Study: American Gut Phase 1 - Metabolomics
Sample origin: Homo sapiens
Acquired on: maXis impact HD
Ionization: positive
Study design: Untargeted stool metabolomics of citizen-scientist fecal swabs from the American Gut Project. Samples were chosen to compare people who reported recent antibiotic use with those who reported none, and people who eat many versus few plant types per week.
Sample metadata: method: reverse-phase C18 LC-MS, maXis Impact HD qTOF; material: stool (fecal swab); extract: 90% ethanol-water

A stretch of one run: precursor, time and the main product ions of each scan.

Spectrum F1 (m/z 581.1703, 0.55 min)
-----
111.0448, int 10
156.0846, int 11
167.0169, int 29
207.0111, int 11
229.0783, int 11
237.0440, int 11
250.0325, int 11
256.1024, int 11
288.1061, int 11
300.0517, int 18
329.0930, int 10
332.0813, int 17
349.1039, int 19
352.0934, int 12
366.0826, int 14
390.0913, int 12
435.0936, int 13
452.0955, int 22
452.1316, int 30
453.1294, int 12
528.1931, int 12
581.1774, int 100
-----

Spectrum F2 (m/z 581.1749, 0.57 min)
-----
130.0561, int 8
135.0457, int 8
142.0364, int 13
152.0675, int 13
162.0233, int 13
182.0287, int 17
200.0677, int 9
223.0673, int 9
229.0712, int 23
290.9510, int 12
347.0626, int 8
349.1053, int 32
350.0997, int 10
366.0785, int 9
370.1115, int 14
387.0777, int 12
452.1237, int 15
453.1140, int 14
455.1166, int 8
506.1470, int 12
551.1691, int 9
581.1784, int 100
-----

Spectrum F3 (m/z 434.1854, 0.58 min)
-----
127.0821, int 3
151.0845, int 4
158.0371, int 3
159.0572, int 3
162.0439, int 2
169.0949, int 6
173.1512, int 2
201.0695, int 7
240.1693, int 3
244.1415, int 2
250.0124, int 2
257.1961, int 2
264.0108, int 2
272.1383, int 3
289.1656, int 2
308.1483, int 3
323.1588, int 5
374.1621, int 4
392.1813, int 4
416.1772, int 4
432.1719, int 3
434.1884, int 100
-----

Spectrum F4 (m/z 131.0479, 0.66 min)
-----
84.9586, int 4
86.0951, int 28
103.0540, int 100
125.0032, int 10
131.0463, int 29
-----

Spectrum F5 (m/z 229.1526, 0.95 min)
-----
93.0666, int 16
107.0882, int 10
111.0131, int 10
115.9563, int 9
119.9460, int 18
124.9654, int 9
126.0524, int 12
129.0767, int 14
129.1030, int 13
133.0249, int 12
133.9448, int 12
136.9535, int 19
153.0027, int 9
163.9433, int 22
170.0862, int 11
181.9550, int 12
182.1173, int 14
183.0347, int 11
186.9590, int 35
197.0915, int 9
204.9671, int 18
229.1508, int 100
-----

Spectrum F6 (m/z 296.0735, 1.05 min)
-----
84.0791, int 7
110.0620, int 6
128.9641, int 5
131.9271, int 6
174.0717, int 7
181.0984, int 6
183.0765, int 13
195.0836, int 9
215.0516, int 11
219.0195, int 7
230.8766, int 6
250.9840, int 7
252.1346, int 7
254.0087, int 5
259.0226, int 9
267.0163, int 7
269.0174, int 5
272.1269, int 11
274.1058, int 5
279.0909, int 8
283.9539, int 7
296.0746, int 100
-----

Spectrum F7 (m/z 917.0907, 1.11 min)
-----
247.9453, int 5
296.0740, int 100
297.0754, int 14
298.0840, int 7
351.9426, int 7
371.9161, int 5
430.1457, int 6
433.9318, int 6
437.0172, int 5
551.8274, int 5
566.9989, int 6
571.5963, int 4
604.0123, int 4
626.9321, int 4
643.9946, int 4
654.9962, int 5
662.8413, int 6
666.2916, int 5
723.7857, int 5
730.9196, int 5
740.7727, int 5
749.9816, int 5
-----

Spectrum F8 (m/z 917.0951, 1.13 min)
-----
205.0630, int 5
236.9559, int 5
296.0346, int 5
296.0734, int 100
297.0743, int 12
337.9677, int 6
340.1130, int 5
383.9946, int 5
398.9236, int 4
471.9567, int 5
554.5955, int 5
564.0038, int 5
596.7501, int 4
623.0067, int 4
655.4418, int 5
659.5568, int 5
669.3129, int 8
675.9970, int 5
676.2990, int 8
789.9744, int 6
822.9530, int 5
-----

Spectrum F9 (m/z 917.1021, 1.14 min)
-----
295.1189, int 8
296.0738, int 100
297.0708, int 15
298.0655, int 5
322.1249, int 6
368.3998, int 7
401.8689, int 10
416.0753, int 7
536.0159, int 7
582.0344, int 9
588.9183, int 10
643.0577, int 5
664.8684, int 8
677.9636, int 6
677.9988, int 11
706.0295, int 8
789.5951, int 6
801.5760, int 10
802.1491, int 6
816.0399, int 6
851.9071, int 7
858.9169, int 7
-----

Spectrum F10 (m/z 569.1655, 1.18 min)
-----
123.0764, int 6
184.0391, int 8
244.9828, int 8
252.8200, int 7
273.0699, int 5
296.0741, int 100
297.0786, int 12
297.1073, int 8
329.9989, int 8
347.0045, int 11
368.9934, int 6
379.1824, int 4
410.4917, int 5
432.8381, int 6
478.0135, int 6
488.0547, int 8
498.1635, int 9
503.1842, int 10
553.0790, int 7
566.1638, int 6
-----

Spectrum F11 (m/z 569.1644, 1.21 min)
-----
112.0739, int 9
252.0529, int 6
259.8690, int 6
262.8424, int 8
280.1431, int 6
286.9953, int 6
296.0211, int 8
296.0735, int 100
296.8679, int 6
297.0682, int 19
299.0807, int 11
315.0020, int 10
340.2286, int 6
357.9576, int 8
407.1256, int 9
447.4425, int 10
459.1942, int 6
481.9888, int 7
531.1094, int 6
532.2254, int 6
556.1176, int 7
563.9938, int 6
-----

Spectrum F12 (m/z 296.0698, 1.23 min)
-----
110.0731, int 6
126.0880, int 7
173.0995, int 6
181.0983, int 8
204.0475, int 10
214.2175, int 6
219.0714, int 6
221.0000, int 7
233.0647, int 10
234.0762, int 7
235.1098, int 6
237.0833, int 7
239.1062, int 6
247.0097, int 5
250.9409, int 11
255.9897, int 8
256.0170, int 9
277.0817, int 5
278.1200, int 7
296.0731, int 100
-----

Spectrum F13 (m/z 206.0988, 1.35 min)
-----
115.0527, int 6
118.0646, int 21
130.0608, int 6
132.0790, int 15
143.0724, int 11
144.0788, int 20
146.0592, int 39
147.0628, int 7
155.0567, int 4
159.0926, int 9
170.0594, int 6
188.0369, int 5
188.0693, int 100
189.0710, int 10
-----

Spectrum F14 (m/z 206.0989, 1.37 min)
-----
118.0640, int 19
144.0784, int 8
146.0585, int 38
159.0864, int 4
188.0708, int 100
189.0747, int 8
-----

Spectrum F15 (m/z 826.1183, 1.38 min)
-----
115.0498, int 5
130.0557, int 4
159.0916, int 4
170.8368, int 8
188.0707, int 21
205.0935, int 38
216.0073, int 5
226.9694, int 6
242.1069, int 4
245.9380, int 5
254.9225, int 6
289.9449, int 4
291.9213, int 4
361.9622, int 6
487.9881, int 7
517.9397, int 4
540.0028, int 10
622.0266, int 100
623.0327, int 20
624.0385, int 6
630.0311, int 6
650.9285, int 6
-----

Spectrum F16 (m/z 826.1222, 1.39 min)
-----
144.0796, int 5
188.0676, int 39
205.0954, int 41
227.0766, int 8
269.9350, int 8
289.9312, int 5
306.9443, int 7
331.9532, int 11
351.9598, int 9
374.9308, int 5
402.9650, int 5
408.9787, int 6
425.0341, int 6
446.7667, int 8
498.2154, int 8
523.0562, int 6
558.0193, int 14
600.0060, int 6
622.0277, int 100
623.0317, int 13
645.0239, int 6
664.0179, int 6
-----

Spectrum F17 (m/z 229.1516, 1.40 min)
-----
74.9507, int 4
85.1029, int 6
86.0951, int 21
105.9295, int 4
114.9645, int 5
116.0688, int 34
119.0840, int 4
121.0343, int 4
128.9507, int 6
129.8912, int 3
144.9654, int 5
155.0390, int 5
163.9415, int 5
166.1275, int 5
175.0470, int 7
181.9539, int 7
184.1334, int 5
184.9884, int 5
204.9655, int 5
211.0976, int 3
227.0866, int 4
229.1539, int 100
-----

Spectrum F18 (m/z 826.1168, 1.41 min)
-----
118.0699, int 5
146.0585, int 5
188.0708, int 13
205.0923, int 16
206.1004, int 6
351.9738, int 4
381.1553, int 5
403.7648, int 5
447.2369, int 4
457.9865, int 4
466.6969, int 4
495.0142, int 4
511.4591, int 5
540.0239, int 7
622.0302, int 100
623.0397, int 18
624.0290, int 5
642.1965, int 4
-----

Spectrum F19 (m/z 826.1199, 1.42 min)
-----
188.0716, int 16
205.0972, int 11
206.1006, int 14
351.9607, int 5
393.9698, int 5
539.9999, int 6
558.0022, int 4
622.0304, int 100
623.0276, int 5
-----

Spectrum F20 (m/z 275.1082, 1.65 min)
-----
90.9416, int 6
129.1034, int 14
129.9716, int 6
134.0970, int 6
134.9518, int 7
157.0908, int 8
174.0371, int 5
176.0824, int 7
201.9203, int 6
203.0554, int 5
203.0921, int 12
207.0539, int 5
210.0509, int 5
212.0742, int 9
213.0794, int 6
213.9243, int 6
214.0862, int 6
224.0582, int 8
230.0745, int 5
242.1107, int 8
252.9980, int 5
275.1088, int 100
-----

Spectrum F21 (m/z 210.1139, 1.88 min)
-----
96.0417, int 20
135.0633, int 6
135.9637, int 6
136.0734, int 12
149.0898, int 11
155.0592, int 9
157.0236, int 10
164.0644, int 7
166.9856, int 7
168.0673, int 100
169.0694, int 7
179.0580, int 15
182.0842, int 21
183.0881, int 55
184.0957, int 5
193.0729, int 8
196.0602, int 33
-----

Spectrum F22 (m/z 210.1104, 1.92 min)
-----
96.0430, int 21
101.0607, int 22
118.0491, int 19
123.0426, int 20
139.0502, int 24
149.0519, int 22
165.0995, int 20
167.0452, int 17
168.0669, int 100
180.0388, int 40
181.0769, int 19
183.0916, int 84
183.9274, int 27
196.0604, int 72
198.0761, int 21
200.1255, int 28
208.1135, int 12
-----

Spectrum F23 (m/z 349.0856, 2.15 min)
-----
97.0072, int 4
116.0701, int 7
118.0680, int 7
131.0539, int 4
134.0177, int 4
163.8760, int 7
175.0057, int 5
177.0499, int 7
179.0379, int 4
195.0519, int 6
197.0709, int 4
200.1896, int 4
206.0755, int 4
207.0470, int 4
222.0738, int 5
230.1042, int 5
265.0890, int 5
291.0777, int 6
291.1268, int 4
341.1655, int 4
347.1038, int 5
349.0877, int 100
-----

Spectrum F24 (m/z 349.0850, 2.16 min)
-----
77.9797, int 6
101.0579, int 6
118.0831, int 6
140.0791, int 5
151.0945, int 5
159.0393, int 6
177.0466, int 6
203.0597, int 15
203.1154, int 6
216.0938, int 6
221.0715, int 14
232.0468, int 5
237.0665, int 5
247.0838, int 5
260.0990, int 6
274.8005, int 7
291.0767, int 9
299.0770, int 5
303.0898, int 5
306.0436, int 6
329.1808, int 5
349.0826, int 100
-----

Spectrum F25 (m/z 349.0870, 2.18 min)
-----
114.8440, int 5
143.0820, int 4
144.0834, int 4
169.0350, int 5
172.0924, int 4
175.0886, int 4
182.0786, int 4
184.0459, int 5
187.0859, int 5
195.0724, int 4
197.1578, int 4
201.0467, int 7
215.0196, int 4
221.0706, int 7
244.0720, int 4
269.1871, int 4
277.1231, int 5
284.1190, int 4
291.0754, int 9
305.1541, int 5
324.9811, int 4
349.0852, int 100
-----

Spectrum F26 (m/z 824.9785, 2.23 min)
-----
126.0549, int 21
128.0678, int 22
138.0560, int 25
144.0638, int 9
146.0777, int 23
158.1148, int 8
168.0660, int 18
170.0801, int 100
186.0731, int 11
188.0919, int 90
189.0928, int 17
200.0449, int 22
204.0834, int 16
218.0665, int 20
351.0919, int 10
405.1588, int 10
423.1652, int 15
445.1704, int 11
608.2347, int 22
629.1998, int 9
629.7385, int 14
650.2280, int 12
-----

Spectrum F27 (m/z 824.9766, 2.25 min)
-----
128.0702, int 29
138.0521, int 27
146.0783, int 18
154.0475, int 12
158.1159, int 16
168.0659, int 31
170.0794, int 100
188.0912, int 99
189.0912, int 13
200.0540, int 19
210.0729, int 16
218.0634, int 14
280.1110, int 11
405.1732, int 14
423.1635, int 12
437.0530, int 11
487.2383, int 14
608.2429, int 29
609.2472, int 12
637.1771, int 17
667.2037, int 12
821.3460, int 12
-----

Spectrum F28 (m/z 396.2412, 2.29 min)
-----
109.0275, int 10
118.0836, int 8
133.0530, int 8
136.0860, int 12
143.0770, int 9
158.0417, int 10
161.0901, int 11
166.1593, int 9
181.0859, int 9
182.0787, int 10
187.1411, int 10
203.1083, int 25
215.1400, int 10
219.1397, int 8
234.1658, int 8
271.1363, int 10
331.1808, int 10
360.2138, int 12
378.2328, int 100
379.2230, int 12
394.1510, int 17
394.2202, int 10
-----

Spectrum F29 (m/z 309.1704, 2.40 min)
-----
81.0343, int 9
114.0527, int 12
124.0854, int 7
129.0993, int 8
149.1082, int 8
150.0528, int 7
150.9912, int 8
158.0934, int 9
172.9479, int 7
181.0394, int 8
188.0312, int 6
191.0424, int 8
198.1145, int 6
216.1543, int 7
239.0414, int 6
248.0983, int 7
250.1431, int 7
270.1976, int 6
283.0511, int 6
300.1718, int 6
307.1691, int 26
309.1691, int 100
-----

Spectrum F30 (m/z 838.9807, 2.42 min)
-----
126.0544, int 29
128.0710, int 23
138.0556, int 43
146.0849, int 13
150.0560, int 21
168.0647, int 15
170.0822, int 44
171.0830, int 14
186.0731, int 16
188.0914, int 100
189.0922, int 13
192.0635, int 9
200.0585, int 10
210.0748, int 18
218.0651, int 23
246.0942, int 8
405.1386, int 9
464.1521, int 9
608.2222, int 23
650.2385, int 21
651.2341, int 10
832.3351, int 10
-----

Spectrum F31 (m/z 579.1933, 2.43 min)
-----
89.0603, int 8
166.0574, int 11
212.0797, int 8
230.1219, int 8
236.0490, int 8
265.1055, int 9
271.0226, int 15
293.0112, int 100
306.1003, int 12
307.1415, int 11
309.1668, int 18
311.0335, int 21
311.2158, int 14
313.0554, int 8
321.1535, int 8
376.1912, int 9
404.1353, int 9
454.1590, int 8
527.6899, int 12
535.2038, int 8
561.2900, int 10
576.2209, int 12
-----

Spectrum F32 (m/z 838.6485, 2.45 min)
-----
126.0561, int 40
128.0679, int 35
138.0532, int 42
150.0586, int 21
168.0639, int 24
170.0806, int 100
186.0772, int 21
188.0914, int 85
200.0715, int 14
218.0732, int 15
293.0156, int 59
294.0134, int 30
295.0164, int 22
377.1394, int 27
387.0692, int 17
405.1480, int 24
423.1619, int 15
463.1584, int 22
565.0285, int 15
608.2386, int 29
629.7435, int 15
650.2576, int 14
-----

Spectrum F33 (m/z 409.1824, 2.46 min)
-----
349.1808, int 13
407.1881, int 100
409.1844, int 37
-----

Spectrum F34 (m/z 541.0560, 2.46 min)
-----
108.0434, int 4
156.0108, int 52
271.0314, int 100
272.0340, int 17
273.0280, int 8
-----

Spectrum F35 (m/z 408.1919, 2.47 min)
-----
349.1831, int 54
350.1862, int 10
408.1908, int 100
-----

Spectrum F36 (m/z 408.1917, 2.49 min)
-----
349.1826, int 48
350.1860, int 9
408.1927, int 100
-----

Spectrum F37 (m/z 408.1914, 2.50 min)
-----
349.1830, int 58
350.1859, int 9
408.1919, int 100
-----

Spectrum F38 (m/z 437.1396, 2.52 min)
-----
131.0833, int 5
163.0300, int 3
163.1272, int 3
177.0388, int 4
181.0748, int 3
191.0429, int 3
200.1183, int 3
207.0553, int 9
214.1125, int 3
221.0679, int 3
242.0975, int 4
265.0983, int 4
277.0907, int 5
294.0708, int 3
301.1183, int 3
349.1484, int 4
379.1255, int 12
393.1292, int 3
399.1949, int 3
435.1979, int 3
435.2383, int 5
437.1383, int 100
-----

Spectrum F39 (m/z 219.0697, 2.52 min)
-----
98.0121, int 4
117.0400, int 4
126.0435, int 4
129.0899, int 3
146.0391, int 9
148.0551, int 4
155.0463, int 11
155.1223, int 7
159.0436, int 8
161.0585, int 4
162.0683, int 8
168.0533, int 17
174.0238, int 5
175.1241, int 4
181.0620, int 4
186.9282, int 4
190.0685, int 27
191.0586, int 5
198.0192, int 3
200.1627, int 3
217.1054, int 3
219.0716, int 100
-----

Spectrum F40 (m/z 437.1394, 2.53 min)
-----
152.0686, int 5
155.0727, int 4
174.0785, int 4
195.0607, int 6
202.0811, int 4
251.0719, int 8
254.0497, int 4
265.0945, int 6
265.1458, int 6
278.1398, int 5
299.9491, int 7
324.1783, int 4
325.1865, int 6
365.1623, int 4
375.1635, int 4
379.1271, int 5
380.1601, int 7
389.1753, int 4
420.3390, int 4
424.9438, int 5
435.2201, int 10
437.1371, int 100
-----

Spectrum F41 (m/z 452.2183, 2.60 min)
-----
393.2092, int 63
394.2129, int 12
395.2181, int 3
452.2189, int 100
-----

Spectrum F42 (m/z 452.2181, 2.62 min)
-----
393.2090, int 63
394.2097, int 10
452.2180, int 100
-----

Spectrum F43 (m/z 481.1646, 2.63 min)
-----
164.0270, int 2
175.1088, int 2
207.0487, int 2
214.1828, int 2
233.0704, int 3
234.1157, int 2
277.0972, int 2
301.0790, int 2
321.1184, int 2
330.1373, int 2
349.1834, int 2
357.9806, int 2
390.0669, int 2
394.1238, int 2
418.1198, int 2
423.1564, int 3
429.1448, int 2
443.2216, int 2
463.1273, int 2
465.1935, int 2
479.2219, int 2
481.1648, int 100
-----

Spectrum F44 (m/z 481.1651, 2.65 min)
-----
83.0792, int 3
86.0934, int 3
131.0135, int 3
165.1048, int 3
178.0412, int 2
197.0829, int 2
221.0743, int 3
230.0450, int 3
231.0874, int 3
237.0862, int 3
237.1245, int 3
251.1066, int 3
254.0771, int 3
263.1136, int 3
265.1113, int 3
298.0903, int 3
315.1370, int 3
323.1352, int 3
423.1532, int 6
454.7521, int 3
479.2490, int 13
481.1657, int 100
-----

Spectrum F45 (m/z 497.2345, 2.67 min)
-----
110.0706, int 2
120.0779, int 3
121.1005, int 2
178.1327, int 2
187.1077, int 2
229.1542, int 2
239.1318, int 2
287.0943, int 2
306.1311, int 2
314.2095, int 3
320.0994, int 2
329.1815, int 2
360.1837, int 2
389.2809, int 2
462.9665, int 2
466.1811, int 2
470.0804, int 2
479.2485, int 3
493.2127, int 2
494.2562, int 2
495.2444, int 4
497.2343, int 100
-----

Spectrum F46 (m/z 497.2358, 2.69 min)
-----
437.2361, int 12
495.2416, int 100
497.2355, int 51
-----

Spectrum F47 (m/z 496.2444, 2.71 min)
-----
437.2355, int 50
438.2377, int 8
496.2440, int 100
-----

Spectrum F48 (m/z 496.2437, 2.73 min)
-----
437.2361, int 53
438.2384, int 9
496.2451, int 100
-----

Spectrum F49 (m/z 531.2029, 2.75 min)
-----
86.0962, int 2
103.0364, int 2
146.0596, int 5
185.1317, int 2
229.1544, int 3
269.1259, int 2
305.1690, int 2
371.1093, int 2
371.1710, int 3
455.1808, int 2
470.2323, int 3
473.1965, int 47
474.2090, int 6
475.2025, int 2
487.2076, int 3
487.2411, int 4
511.1983, int 4
513.2635, int 3
528.1989, int 2
529.1296, int 3
529.2216, int 2
531.2006, int 100
-----

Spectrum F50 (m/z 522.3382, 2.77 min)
-----
89.0588, int 45
133.0852, int 53
134.0894, int 4
177.1116, int 24
221.1368, int 5
265.1631, int 4
503.3062, int 100
504.3106, int 23
505.3115, int 6
520.3328, int 86
522.3373, int 5
-----

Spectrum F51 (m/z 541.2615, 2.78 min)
-----
133.0635, int 1
169.1065, int 1
181.0935, int 2
198.0914, int 1
206.0680, int 1
248.0665, int 2
260.0910, int 1
310.0821, int 2
311.1646, int 1
315.1065, int 1
395.2031, int 1
419.9903, int 1
448.1850, int 1
450.5409, int 1
470.6895, int 1
481.2667, int 2
482.2563, int 1
485.2144, int 1
505.2032, int 1
539.1617, int 2
539.2690, int 4
541.2623, int 100
-----

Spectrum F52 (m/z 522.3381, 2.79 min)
-----
89.0588, int 46
133.0847, int 47
177.1114, int 18
221.1381, int 5
503.3054, int 100
504.3097, int 23
520.3328, int 85
-----

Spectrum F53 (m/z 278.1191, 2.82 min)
-----
89.0516, int 9
110.0696, int 11
133.0179, int 8
139.0489, int 8
146.0422, int 19
159.0441, int 8
159.0993, int 12
161.0659, int 9
168.0533, int 9
175.0797, int 9
181.0610, int 15
205.0902, int 14
207.0534, int 8
215.1512, int 9
217.1276, int 11
219.1538, int 9
234.0976, int 17
237.0271, int 9
251.0832, int 9
256.1014, int 10
274.9831, int 8
278.1178, int 100
-----

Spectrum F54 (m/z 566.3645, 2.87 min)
-----
89.0588, int 39
133.0852, int 39
177.1115, int 21
221.1363, int 5
547.3326, int 66
548.3333, int 14
564.3588, int 100
566.3621, int 6
-----

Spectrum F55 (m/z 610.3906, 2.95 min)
-----
89.0585, int 31
133.0854, int 32
177.1111, int 11
591.3579, int 46
592.3617, int 14
608.3849, int 100
610.3923, int 5
-----

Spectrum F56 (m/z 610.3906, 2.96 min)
-----
89.0584, int 29
133.0846, int 26
177.1115, int 10
591.3594, int 46
592.3607, int 10
593.3578, int 4
608.3850, int 100
610.3884, int 9
-----

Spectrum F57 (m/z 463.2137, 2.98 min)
-----
132.1022, int 10
136.1194, int 9
163.0865, int 10
166.0859, int 8
169.1349, int 9
202.1151, int 9
203.0729, int 8
257.0514, int 10
307.1284, int 18
311.1020, int 9
332.2217, int 10
340.1293, int 9
341.1354, int 10
361.1508, int 10
361.9878, int 9
378.1501, int 10
405.2083, int 18
453.2123, int 9
454.2061, int 9
461.1827, int 11
461.7027, int 11
463.2166, int 100
-----

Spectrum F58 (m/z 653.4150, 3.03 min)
-----
87.0425, int 8
89.0591, int 63
103.0374, int 5
117.0942, int 5
133.0849, int 66
175.0966, int 5
177.1110, int 25
221.1396, int 8
353.2200, int 5
635.3833, int 100
636.3911, int 22
637.3870, int 10
653.4121, int 93
-----

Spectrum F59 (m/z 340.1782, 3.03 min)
-----
89.0600, int 3
136.0737, int 5
139.0624, int 3
154.0233, int 3
163.0258, int 3
166.0858, int 4
176.0665, int 3
177.1077, int 5
184.1538, int 3
184.8700, int 5
208.0694, int 3
217.0697, int 4
221.1378, int 3
225.1175, int 3
229.1557, int 3
239.1552, int 7
243.1703, int 3
257.0915, int 5
272.9720, int 6
338.1718, int 8
338.2050, int 4
340.1790, int 100
-----

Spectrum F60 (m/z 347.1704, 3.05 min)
-----
91.0529, int 3
120.0462, int 4
120.0806, int 3
125.0984, int 3
140.0850, int 3
144.0766, int 3
181.0685, int 4
185.1258, int 4
198.0780, int 3
199.0963, int 4
200.0705, int 4
204.0731, int 4
205.0150, int 5
213.1031, int 4
216.1162, int 4
233.0373, int 4
235.1302, int 3
235.9595, int 3
236.7967, int 3
251.0374, int 3
337.1403, int 3
347.1665, int 100
-----

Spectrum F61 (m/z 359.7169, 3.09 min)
-----
87.0416, int 11
89.0577, int 100
90.0620, int 15
133.0841, int 53
144.0756, int 50
166.0907, int 82
177.1072, int 27
188.1038, int 92
189.1037, int 14
199.1280, int 11
210.1160, int 25
227.0981, int 11
232.1241, int 11
233.0681, int 14
251.0749, int 18
254.1472, int 32
296.6906, int 13
304.1410, int 10
318.6949, int 10
351.1950, int 27
351.7065, int 19
358.2133, int 11
-----

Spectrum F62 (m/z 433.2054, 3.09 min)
-----
87.0444, int 7
119.0861, int 3
123.1133, int 3
141.0927, int 3
157.0992, int 3
159.0890, int 5
169.9488, int 3
203.0368, int 4
216.1135, int 4
256.1148, int 6
267.1195, int 3
278.0206, int 4
305.1860, int 7
341.2213, int 3
373.6992, int 4
375.1920, int 4
390.1098, int 4
391.2057, int 7
403.2099, int 5
413.2791, int 3
418.1160, int 3
433.2042, int 100
-----

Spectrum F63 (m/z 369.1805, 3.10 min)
-----
81.0727, int 4
89.0609, int 6
103.0352, int 10
109.0803, int 4
110.0623, int 4
120.0801, int 4
146.0907, int 4
164.0731, int 4
169.1189, int 4
174.0783, int 3
179.0734, int 4
183.0587, int 4
206.0277, int 5
213.1401, int 4
217.1021, int 5
227.0890, int 3
232.1256, int 5
274.1181, int 4
328.1421, int 6
339.6826, int 4
354.0407, int 5
369.1817, int 100
-----
